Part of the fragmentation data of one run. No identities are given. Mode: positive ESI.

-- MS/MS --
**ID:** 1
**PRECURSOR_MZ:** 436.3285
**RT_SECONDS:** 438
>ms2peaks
100.078/65.0
149.128/50.0
165.175/72.5
183.024/47.5
324.203/67.5
364.203/97.5
365.238/65.0
380.263/100.0
407.262/67.5
417.240/85.0
430.850/52.5
433.348/50.0
434.363/97.5

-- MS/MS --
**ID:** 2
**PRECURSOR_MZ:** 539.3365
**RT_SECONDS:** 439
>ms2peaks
166.020/4.8
173.091/6.5
179.036/4.6
196.107/7.9
256.065/5.8
273.202/5.3
280.274/5.5
371.157/7.2
441.236/10.8
442.220/10.8
467.371/6.2
497.279/100.0
498.286/45.1
499.284/9.4
508.469/7.9
536.587/10.1
537.416/6.0

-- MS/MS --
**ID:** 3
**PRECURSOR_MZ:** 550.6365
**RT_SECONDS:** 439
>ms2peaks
148.094/7.5
210.195/6.6
296.333/9.2
298.337/26.5
419.234/6.9
481.430/6.1
486.436/8.6
509.346/6.1
548.484/7.8
550.630/100.0

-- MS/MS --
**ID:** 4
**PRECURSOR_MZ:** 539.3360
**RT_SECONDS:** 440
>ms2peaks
144.938/7.0
184.882/4.8
186.054/4.6
257.146/7.9
270.186/5.1
441.221/8.3
442.215/3.5
443.241/4.8
497.279/100.0
498.284/14.9
499.267/5.9

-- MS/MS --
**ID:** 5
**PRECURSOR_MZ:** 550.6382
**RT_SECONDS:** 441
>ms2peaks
228.205/32.8
230.193/43.1
256.074/36.2
260.170/48.3
286.184/74.1
296.332/39.6
300.362/43.1
545.272/46.5
547.367/100.0
548.477/34.5
548.636/62.1

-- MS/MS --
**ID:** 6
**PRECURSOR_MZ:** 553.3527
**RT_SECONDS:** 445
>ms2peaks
232.083/6.2
287.188/4.9
288.204/7.0
298.347/18.1
299.351/6.2
334.159/5.4
385.159/5.2
441.208/24.3
442.222/8.8
457.457/8.0
493.673/6.2
497.278/100.0
498.277/24.5
538.315/12.9
550.626/41.9
551.325/5.9
551.627/30.2

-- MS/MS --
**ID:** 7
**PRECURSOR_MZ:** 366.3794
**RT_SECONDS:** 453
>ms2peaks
111.083/91.7
135.120/95.9
163.141/83.4
189.057/100.0
191.184/79.2
284.290/100.0

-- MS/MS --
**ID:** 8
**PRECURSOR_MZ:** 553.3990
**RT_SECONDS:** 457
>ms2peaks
141.142/2.5
263.198/10.3
286.178/5.0
288.203/2.3
298.353/2.7
311.172/2.0
312.942/3.4
313.070/2.2
313.182/100.0
313.377/2.1
314.184/21.7
315.179/9.4
316.173/2.2
354.212/3.3
409.360/2.2
507.562/2.4
550.623/25.7
551.627/14.2

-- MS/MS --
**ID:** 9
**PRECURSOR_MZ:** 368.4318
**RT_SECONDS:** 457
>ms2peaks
98.990/95.5
284.289/100.0

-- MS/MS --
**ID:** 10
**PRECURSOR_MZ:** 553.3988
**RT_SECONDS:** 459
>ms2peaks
175.067/3.1
200.035/2.8
263.200/8.8
268.161/2.5
287.184/3.6
288.193/3.2
296.321/2.4
298.343/5.7
312.164/6.8
312.708/2.6
313.182/100.0
314.187/20.4
315.178/9.6
318.069/2.2
380.286/2.2
422.358/2.1
547.984/2.2
550.624/64.4
551.633/22.7
553.395/11.9

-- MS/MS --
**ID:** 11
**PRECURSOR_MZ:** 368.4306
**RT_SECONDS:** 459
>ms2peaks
136.740/100.0
356.302/75.8
366.798/75.8

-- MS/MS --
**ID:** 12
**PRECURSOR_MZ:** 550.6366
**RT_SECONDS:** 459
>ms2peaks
76.081/7.7
183.058/8.5
193.216/10.7
269.181/19.9
296.339/8.1
298.341/29.4
313.181/100.0
314.178/11.4
483.249/12.9
507.362/8.1

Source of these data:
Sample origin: Pseudomonas aeruginosa
Acquired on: microTOF LC
Study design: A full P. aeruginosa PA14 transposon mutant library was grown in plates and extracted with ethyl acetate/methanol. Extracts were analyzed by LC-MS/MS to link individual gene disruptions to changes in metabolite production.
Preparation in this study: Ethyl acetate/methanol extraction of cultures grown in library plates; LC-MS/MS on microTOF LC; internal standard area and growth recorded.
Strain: PA14
Genotype: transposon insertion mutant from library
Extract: ethyl acetate/methanol
Data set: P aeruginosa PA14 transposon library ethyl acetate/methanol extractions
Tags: proteomics
